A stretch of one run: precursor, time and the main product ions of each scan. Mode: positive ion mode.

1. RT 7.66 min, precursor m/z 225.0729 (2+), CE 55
|| m/z (Th) || rel. int. ||
|| 179.086 || 1000 ||
|| 178.078 || 653 ||
|| 201.091 || 188 ||
|| 56.966 || 158 ||
|| 180.089 || 148 ||
|| 93.070 || 112 ||
|| 84.081 || 101 ||
|| 203.070 || 99 ||
|| 125.071 || 95 ||
|| 209.129 || 91 ||
|| 99.056 || 90 ||
|| 229.050 || 67 ||
|| 219.102 || 66 ||
|| 202.822 || 64 ||
|| 247.060 || 61 ||
|| 197.060 || 60 ||
|| 157.065 || 53 ||
|| 127.087 || 52 ||
|| 158.013 || 52 ||
|| 84.960 || 48 ||
|| 190.075 || 46 ||
|| 185.060 || 42 ||
|| 79.055 || 41 ||
|| 221.081 || 40 ||
|| 91.055 || 35 ||
|| 193.065 || 34 ||
|| 186.044 || 34 ||
|| 140.002 || 34 ||
|| 155.049 || 34 ||
|| 165.055 || 32 ||
|| 116.002 || 30 ||

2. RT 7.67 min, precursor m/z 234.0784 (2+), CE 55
|| m/z (Th) || rel. int. ||
|| 179.086 || 1000 ||
|| 178.078 || 450 ||
|| 84.960 || 439 ||
|| 187.022 || 431 ||
|| 165.070 || 344 ||
|| 56.966 || 337 ||
|| 151.033 || 192 ||
|| 211.014 || 188 ||
|| 105.070 || 185 ||
|| 180.089 || 152 ||
|| 205.077 || 148 ||
|| 97.008 || 133 ||
|| 189.082 || 127 ||
|| 84.081 || 119 ||
|| 56.512 || 115 ||
|| 385.478 || 114 ||
|| 58.695 || 113 ||
|| 119.002 || 111 ||
|| 192.977 || 110 ||
|| 124.988 || 107 ||
|| 53.749 || 104 ||
|| 74.258 || 104 ||
|| 84.522 || 103 ||
|| 68.568 || 102 ||
|| 110.072 || 102 ||
|| 361.128 || 102 ||
|| 80.729 || 100 ||
|| 402.450 || 98 ||
|| 102.971 || 98 ||
|| 71.249 || 97 ||
|| 171.679 || 96 ||
|| 107.787 || 95 ||
|| 52.097 || 93 ||
|| 76.878 || 91 ||
|| 79.699 || 90 ||
|| 73.063 || 89 ||

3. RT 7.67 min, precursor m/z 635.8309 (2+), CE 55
|| m/z (Th) || rel. int. ||
|| 179.086 || 1000 ||
|| 178.078 || 480 ||
|| 180.089 || 98 ||
|| 129.103 || 61 ||
|| 120.081 || 44 ||

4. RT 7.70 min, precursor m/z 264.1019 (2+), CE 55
|| m/z (Th) || rel. int. ||
|| 179.086 || 1000 ||
|| 178.078 || 649 ||
|| 120.081 || 366 ||
|| 282.113 || 297 ||
|| 300.123 || 142 ||
|| 180.089 || 118 ||
|| 241.050 || 95 ||
|| 280.097 || 75 ||
|| 229.050 || 36 ||
|| 264.102 || 33 ||
|| 278.081 || 32 ||
|| 259.061 || 31 ||
|| 283.116 || 30 ||

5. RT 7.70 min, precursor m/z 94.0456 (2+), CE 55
|| m/z (Th) || rel. int. ||
|| 148.969 || 1000 ||
|| 130.958 || 679 ||
|| 91.002 || 518 ||
|| 121.958 || 452 ||
|| 150.966 || 316 ||
|| 171.985 || 213 ||
|| 123.955 || 191 ||
|| 80.932 || 186 ||
|| 67.055 || 182 ||
|| 132.955 || 164 ||
|| 92.000 || 162 ||
|| 71.030 || 152 ||
|| 102.510 || 148 ||
|| 139.969 || 89 ||
|| 104.908 || 76 ||
|| 91.055 || 75 ||
|| 173.982 || 75 ||
|| 91.482 || 73 ||
|| 82.477 || 73 ||
|| 141.965 || 68 ||
|| 53.039 || 65 ||
|| 162.984 || 62 ||
|| 68.473 || 61 ||
|| 100.007 || 58 ||
|| 105.045 || 58 ||
|| 90.531 || 58 ||
|| 60.953 || 57 ||
|| 97.297 || 57 ||
|| 80.035 || 56 ||
|| 81.997 || 54 ||
|| 151.968 || 54 ||
|| 68.438 || 53 ||
|| 65.812 || 51 ||
|| 82.929 || 51 ||
|| 82.064 || 49 ||
|| 168.977 || 46 ||

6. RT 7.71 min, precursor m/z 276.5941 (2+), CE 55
|| m/z (Th) || rel. int. ||
|| 179.086 || 1000 ||
|| 178.078 || 801 ||
|| 242.081 || 241 ||
|| 348.123 || 144 ||
|| 180.089 || 120 ||
|| 260.092 || 107 ||
|| 187.003 || 58 ||
|| 330.113 || 57 ||
|| 241.074 || 51 ||
|| 224.071 || 48 ||
|| 204.672 || 47 ||
|| 243.084 || 44 ||
|| 371.140 || 38 ||
|| 93.071 || 37 ||
|| 304.874 || 32 ||

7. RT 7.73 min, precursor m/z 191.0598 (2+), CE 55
|| m/z (Th) || rel. int. ||
|| 105.964 || 1000 ||
|| 119.050 || 755 ||
|| 179.086 || 681 ||
|| 84.081 || 614 ||
|| 178.078 || 519 ||
|| 208.955 || 260 ||
|| 203.001 || 234 ||
|| 130.065 || 230 ||
|| 170.976 || 206 ||
|| 152.966 || 200 ||
|| 85.085 || 179 ||
|| 56.966 || 177 ||
|| 129.103 || 167 ||
|| 304.879 || 129 ||
|| 144.081 || 115 ||
|| 130.087 || 110 ||
|| 105.070 || 96 ||
|| 150.007 || 92 ||
|| 180.089 || 91 ||
|| 91.055 || 81 ||
|| 109.065 || 73 ||
|| 189.070 || 59 ||
|| 134.955 || 54 ||
|| 226.965 || 50 ||
|| 84.045 || 50 ||
|| 165.071 || 49 ||
|| 67.055 || 48 ||
|| 65.791 || 43 ||
|| 98.942 || 40 ||
|| 82.948 || 40 ||
|| 231.971 || 39 ||
|| 74.377 || 39 ||
|| 168.018 || 37 ||
|| 118.018 || 37 ||
|| 130.106 || 37 ||
|| 100.154 || 36 ||

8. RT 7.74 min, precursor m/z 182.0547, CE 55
|| m/z (Th) || rel. int. ||
|| 179.086 || 1000 ||
|| 178.078 || 922 ||
|| 153.070 || 896 ||
|| 152.062 || 441 ||
|| 97.992 || 305 ||
|| 118.018 || 293 ||
|| 180.083 || 245 ||
|| 116.002 || 243 ||
|| 154.074 || 198 ||
|| 154.908 || 161 ||
|| 136.028 || 147 ||
|| 56.966 || 111 ||
|| 134.013 || 91 ||
|| 169.065 || 56 ||
|| 130.018 || 52 ||
|| 159.045 || 44 ||
|| 139.018 || 40 ||
|| 113.964 || 36 ||
|| 164.071 || 33 ||
|| 148.028 || 33 ||
|| 176.981 || 32 ||
|| 153.908 || 31 ||

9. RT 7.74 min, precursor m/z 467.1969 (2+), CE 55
|| m/z (Th) || rel. int. ||
|| 179.086 || 1000 ||
|| 178.078 || 532 ||
|| 282.113 || 194 ||
|| 180.089 || 163 ||
|| 326.103 || 109 ||
|| 283.097 || 98 ||
|| 300.123 || 96 ||
|| 308.092 || 80 ||
|| 70.066 || 63 ||
|| 265.086 || 49 ||
|| 84.081 || 37 ||

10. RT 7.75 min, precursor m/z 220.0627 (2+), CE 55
|| m/z (Th) || rel. int. ||
|| 174.985 || 1000 ||
|| 179.086 || 700 ||
|| 203.143 || 649 ||
|| 120.081 || 371 ||
|| 91.055 || 367 ||
|| 198.001 || 338 ||
|| 178.078 || 311 ||
|| 84.081 || 255 ||
|| 204.147 || 177 ||
|| 121.101 || 154 ||
|| 130.066 || 140 ||
|| 56.966 || 137 ||
|| 180.090 || 134 ||
|| 133.101 || 124 ||
|| 97.008 || 113 ||
|| 304.877 || 109 ||
|| 71.272 || 105 ||
|| 196.933 || 102 ||
|| 121.084 || 102 ||
|| 130.086 || 98 ||
|| 156.975 || 98 ||
|| 197.040 || 97 ||
|| 174.024 || 95 ||
|| 84.556 || 94 ||
|| 93.070 || 92 ||
|| 125.026 || 91 ||
|| 71.342 || 89 ||
|| 161.133 || 88 ||
|| 55.055 || 86 ||
|| 60.783 || 85 ||
|| 141.995 || 85 ||
|| 342.844 || 85 ||
|| 165.070 || 84 ||
|| 375.093 || 82 ||
|| 77.674 || 82 ||
|| 88.257 || 81 ||

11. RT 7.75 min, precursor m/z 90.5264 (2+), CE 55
|| m/z (Th) || rel. int. ||
|| 113.964 || 1000 ||
|| 68.953 || 494 ||
|| 56.966 || 451 ||
|| 72.938 || 255 ||
|| 87.005 || 254 ||
|| 65.039 || 218 ||
|| 76.516 || 159 ||
|| 131.975 || 154 ||
|| 148.429 || 151 ||
|| 65.944 || 143 ||
|| 84.636 || 137 ||
|| 74.375 || 125 ||
|| 81.006 || 125 ||
|| 77.708 || 124 ||
|| 71.362 || 123 ||
|| 74.397 || 122 ||
|| 179.651 || 122 ||
|| 71.420 || 121 ||
|| 88.242 || 119 ||
|| 81.150 || 118 ||
|| 110.087 || 116 ||
|| 81.016 || 116 ||
|| 74.316 || 116 ||
|| 105.195 || 114 ||
|| 68.563 || 112 ||
|| 65.845 || 107 ||
|| 95.243 || 106 ||
|| 74.446 || 106 ||
|| 74.496 || 102 ||
|| 92.909 || 101 ||
|| 100.557 || 97 ||
|| 65.977 || 96 ||

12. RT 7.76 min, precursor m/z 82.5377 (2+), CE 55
|| m/z (Th) || rel. int. ||
|| 56.966 || 1000 ||
|| 71.030 || 638 ||
|| 80.035 || 224 ||
|| 67.511 || 187 ||
|| 100.025 || 163 ||
|| 55.055 || 110 ||
|| 82.538 || 105 ||
|| 76.516 || 77 ||
|| 58.506 || 74 ||
|| 79.019 || 67 ||
|| 71.530 || 60 ||
|| 88.024 || 47 ||
|| 67.043 || 44 ||
|| 118.035 || 44 ||
|| 121.958 || 42 ||
|| 148.969 || 39 ||
|| 59.522 || 36 ||
|| 77.530 || 34 ||
|| 68.507 || 33 ||
|| 72.699 || 33 ||
|| 139.946 || 32 ||
|| 101.883 || 32 ||
|| 116.076 || 31 ||
|| 70.316 || 31 ||
|| 65.913 || 31 ||
|| 148.659 || 30 ||

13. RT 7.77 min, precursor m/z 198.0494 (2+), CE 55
|| m/z (Th) || rel. int. ||
|| 174.985 || 1000 ||
|| 153.070 || 793 ||
|| 125.003 || 663 ||
|| 97.008 || 525 ||
|| 179.086 || 482 ||
|| 152.062 || 471 ||
|| 178.078 || 353 ||
|| 84.082 || 336 ||
|| 176.014 || 325 ||
|| 106.992 || 301 ||
|| 141.070 || 256 ||
|| 70.066 || 232 ||
|| 128.071 || 190 ||
|| 150.008 || 156 ||
|| 208.218 || 148 ||
|| 154.074 || 144 ||
|| 127.087 || 143 ||
|| 100.076 || 136 ||
|| 169.065 || 125 ||
|| 71.293 || 119 ||
|| 91.055 || 119 ||
|| 194.025 || 116 ||
|| 56.966 || 110 ||
|| 208.208 || 103 ||
|| 174.025 || 102 ||
|| 98.061 || 100 ||
|| 213.368 || 92 ||
|| 52.375 || 90 ||
|| 135.729 || 86 ||
|| 74.160 || 83 ||
|| 62.235 || 83 ||
|| 84.045 || 83 ||
|| 57.071 || 82 ||
|| 74.300 || 82 ||
|| 102.300 || 80 ||
|| 110.030 || 78 ||

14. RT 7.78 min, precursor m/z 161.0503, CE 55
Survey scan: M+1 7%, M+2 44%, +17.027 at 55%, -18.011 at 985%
|| m/z (Th) || rel. int. ||
|| 138.034 || 1000 ||
|| 161.050 || 141 ||
|| 120.024 || 102 ||
|| 97.008 || 73 ||
|| 136.055 || 53 ||
|| 97.992 || 36 ||
|| 116.002 || 34 ||

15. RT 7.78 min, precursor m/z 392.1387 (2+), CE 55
|| m/z (Th) || rel. int. ||
|| 179.086 || 1000 ||
|| 178.078 || 503 ||
|| 326.103 || 183 ||
|| 283.097 || 155 ||
|| 149.024 || 134 ||
|| 308.092 || 131 ||
|| 180.089 || 109 ||
|| 265.086 || 72 ||
|| 165.071 || 47 ||
|| 84.081 || 39 ||

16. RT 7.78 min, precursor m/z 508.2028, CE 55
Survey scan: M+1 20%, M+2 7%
|| m/z (Th) || rel. int. ||
|| 179.086 || 1000 ||
|| 178.078 || 456 ||
|| 268.124 || 279 ||
|| 286.134 || 190 ||
|| 287.119 || 157 ||
|| 269.108 || 119 ||
|| 266.108 || 107 ||
|| 180.089 || 107 ||
|| 312.114 || 103 ||
|| 250.113 || 86 ||
|| 330.124 || 71 ||
|| 257.108 || 66 ||
|| 70.066 || 46 ||
|| 241.113 || 39 ||
|| 84.081 || 37 ||
|| 229.077 || 34 ||

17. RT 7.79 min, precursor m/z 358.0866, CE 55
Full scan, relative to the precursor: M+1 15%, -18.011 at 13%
|| m/z (Th) || rel. int. ||
|| 179.086 || 1000 ||
|| 178.078 || 549 ||
|| 136.062 || 88 ||
|| 180.089 || 71 ||
|| 136.019 || 56 ||
|| 167.086 || 40 ||
|| 118.008 || 38 ||

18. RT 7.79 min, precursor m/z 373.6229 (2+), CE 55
|| m/z (Th) || rel. int. ||
|| 179.086 || 1000 ||
|| 178.078 || 563 ||
|| 227.071 || 215 ||
|| 245.081 || 151 ||
|| 180.089 || 146 ||
|| 201.091 || 111 ||
|| 271.061 || 57 ||
|| 209.060 || 47 ||
|| 219.102 || 43 ||
|| 159.117 || 41 ||
|| 184.065 || 41 ||
|| 250.086 || 34 ||
|| 81.070 || 30 ||

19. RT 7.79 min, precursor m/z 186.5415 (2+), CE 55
|| m/z (Th) || rel. int. ||
|| 97.008 || 1000 ||
|| 176.014 || 903 ||
|| 88.022 || 837 ||
|| 304.870 || 689 ||
|| 194.024 || 483 ||
|| 160.019 || 351 ||
|| 139.018 || 316 ||
|| 106.992 || 310 ||
|| 125.003 || 300 ||
|| 148.019 || 267 ||
|| 83.086 || 266 ||
|| 121.008 || 261 ||
|| 56.966 || 252 ||
|| 55.055 || 202 ||
|| 179.086 || 200 ||
|| 84.960 || 184 ||
|| 146.003 || 182 ||
|| 72.082 || 180 ||
|| 204.009 || 165 ||
|| 169.098 || 159 ||
|| 118.035 || 158 ||
|| 113.035 || 155 ||
|| 178.078 || 152 ||
|| 98.061 || 150 ||
|| 120.024 || 149 ||
|| 78.998 || 147 ||
|| 136.018 || 136 ||
|| 293.100 || 124 ||
|| 68.505 || 123 ||
|| 144.081 || 123 ||
|| 180.089 || 120 ||
|| 109.053 || 119 ||
|| 164.013 || 118 ||
|| 63.335 || 118 ||
|| 60.925 || 117 ||
|| 85.040 || 115 ||

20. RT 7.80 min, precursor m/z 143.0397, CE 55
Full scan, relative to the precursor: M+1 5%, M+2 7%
|| m/z (Th) || rel. int. ||
|| 138.034 || 1000 ||
|| 120.024 || 799 ||
|| 97.008 || 727 ||
|| 78.998 || 276 ||
|| 84.960 || 213 ||
|| 102.014 || 130 ||
|| 143.040 || 113 ||
|| 60.987 || 106 ||
|| 113.984 || 57 ||
|| 97.095 || 52 ||

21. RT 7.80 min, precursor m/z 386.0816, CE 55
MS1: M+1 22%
|| m/z (Th) || rel. int. ||
|| 179.086 || 1000 ||
|| 178.078 || 692 ||
|| 180.089 || 169 ||
|| 120.024 || 34 ||
|| 265.087 || 33 ||

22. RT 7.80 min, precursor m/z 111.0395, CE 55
|| m/z (Th) || rel. int. ||
|| 68.953 || 1000 ||
|| 105.004 || 521 ||
|| 70.943 || 460 ||
|| 88.953 || 263 ||
|| 108.039 || 232 ||
|| 80.992 || 204 ||
|| 68.983 || 191 ||
|| 55.030 || 178 ||
|| 79.963 || 159 ||

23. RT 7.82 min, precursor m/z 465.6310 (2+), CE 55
|| m/z (Th) || rel. int. ||
|| 179.086 || 1000 ||
|| 178.078 || 436 ||
|| 180.089 || 130 ||
|| 273.044 || 104 ||
|| 241.054 || 83 ||
|| 354.065 || 78 ||
|| 175.987 || 76 ||
|| 70.066 || 65 ||
|| 271.064 || 55 ||
|| 253.054 || 50 ||
|| 193.997 || 48 ||
|| 336.054 || 45 ||
|| 259.064 || 32 ||

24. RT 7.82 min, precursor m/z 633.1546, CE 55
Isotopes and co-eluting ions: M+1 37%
|| m/z (Th) || rel. int. ||
|| 179.086 || 1000 ||
|| 273.044 || 739 ||
|| 241.054 || 653 ||
|| 178.078 || 497 ||
|| 175.987 || 457 ||
|| 176.014 || 285 ||
|| 255.033 || 275 ||
|| 193.997 || 267 ||
|| 253.054 || 229 ||
|| 271.064 || 209 ||
|| 56.966 || 203 ||
|| 259.064 || 178 ||
|| 291.054 || 156 ||
|| 354.065 || 122 ||
|| 194.024 || 110 ||
|| 336.054 || 103 ||
|| 180.089 || 92 ||
|| 271.028 || 87 ||
|| 223.043 || 86 ||
|| 264.070 || 80 ||
|| 296.060 || 71 ||
|| 324.055 || 69 ||
|| 199.003 || 68 ||
|| 199.030 || 55 ||
|| 150.008 || 52 ||
|| 294.080 || 48 ||
|| 187.030 || 47 ||
|| 274.047 || 47 ||
|| 157.976 || 46 ||
|| 278.049 || 41 ||
|| 242.057 || 41 ||
|| 217.014 || 38 ||
|| 74.976 || 36 ||
|| 342.066 || 33 ||

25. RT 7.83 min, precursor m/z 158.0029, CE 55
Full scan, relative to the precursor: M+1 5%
|| m/z (Th) || rel. int. ||
|| 97.008 || 1000 ||
|| 125.003 || 594 ||
|| 106.992 || 379 ||
|| 78.998 || 340 ||
|| 120.024 || 100 ||
|| 98.061 || 88 ||
|| 130.008 || 52 ||
|| 148.019 || 44 ||
|| 115.087 || 33 ||
|| 55.055 || 32 ||

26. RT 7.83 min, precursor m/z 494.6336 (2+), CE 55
|| m/z (Th) || rel. int. ||
|| 179.086 || 1000 ||
|| 178.078 || 556 ||
|| 180.089 || 141 ||
|| 190.002 || 130 ||
|| 273.044 || 99 ||
|| 241.054 || 81 ||
|| 175.987 || 78 ||
|| 354.065 || 60 ||
|| 271.064 || 55 ||
|| 253.054 || 54 ||
|| 193.998 || 47 ||
|| 336.055 || 37 ||
|| 208.013 || 35 ||
|| 255.033 || 31 ||

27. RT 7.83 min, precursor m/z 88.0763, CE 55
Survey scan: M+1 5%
|| m/z (Th) || rel. int. ||
|| 88.076 || 1000 ||
|| 71.991 || 6 ||
|| 60.056 || 6 ||
|| 66.014 || 6 ||
|| 66.038 || 5 ||

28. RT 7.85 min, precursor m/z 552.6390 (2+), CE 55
|| m/z (Th) || rel. int. ||
|| 179.086 || 1000 ||
|| 178.078 || 585 ||
|| 190.002 || 370 ||
|| 171.992 || 195 ||
|| 180.089 || 135 ||
|| 213.018 || 44 ||
|| 208.013 || 38 ||
|| 273.043 || 37 ||
|| 195.008 || 36 ||
|| 241.053 || 35 ||

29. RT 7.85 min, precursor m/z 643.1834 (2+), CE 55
|| m/z (Th) || rel. int. ||
|| 179.086 || 1000 ||
|| 178.078 || 473 ||
|| 180.089 || 132 ||
|| 190.002 || 103 ||
|| 354.065 || 102 ||
|| 273.044 || 82 ||
|| 115.087 || 71 ||
|| 114.092 || 67 ||
|| 175.987 || 58 ||
|| 336.054 || 56 ||
|| 241.054 || 53 ||
|| 271.064 || 51 ||
|| 253.054 || 48 ||
|| 258.271 || 43 ||
|| 193.998 || 38 ||
|| 208.013 || 34 ||
|| 98.061 || 33 ||

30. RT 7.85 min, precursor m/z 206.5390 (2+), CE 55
|| m/z (Th) || rel. int. ||
|| 105.070 || 1000 ||
|| 179.086 || 144 ||
|| 178.078 || 114 ||
|| 106.074 || 106 ||
|| 122.097 || 84 ||
|| 57.071 || 82 ||
|| 179.050 || 69 ||
|| 150.027 || 54 ||
|| 225.055 || 53 ||
|| 208.823 || 48 ||
|| 103.055 || 48 ||
|| 149.023 || 47 ||
|| 169.065 || 44 ||
|| 81.071 || 43 ||
|| 241.561 || 40 ||
|| 95.086 || 39 ||
|| 145.065 || 37 ||
|| 71.290 || 37 ||
|| 304.872 || 36 ||
|| 86.097 || 36 ||
|| 208.834 || 35 ||
|| 90.530 || 35 ||
|| 222.374 || 35 ||
|| 71.185 || 34 ||
|| 79.055 || 33 ||
|| 80.798 || 33 ||
|| 93.070 || 33 ||
|| 107.086 || 32 ||
|| 366.705 || 32 ||
|| 127.055 || 32 ||
|| 95.050 || 31 ||
|| 68.385 || 31 ||
|| 89.060 || 31 ||
|| 56.966 || 30 ||

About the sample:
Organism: Bacteroides thetaiotaomicron
Acquired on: Thermo Q-Exactive HF
Study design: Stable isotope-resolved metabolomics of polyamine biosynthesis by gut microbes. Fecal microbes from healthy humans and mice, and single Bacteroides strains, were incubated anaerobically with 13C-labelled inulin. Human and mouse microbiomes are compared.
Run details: treatment: 13C-labelled inulin tracer; method: Fmoc-derivatization-LC-HRMS; time: 24 h; strain: ATCC 29148; material: microbial cells
Data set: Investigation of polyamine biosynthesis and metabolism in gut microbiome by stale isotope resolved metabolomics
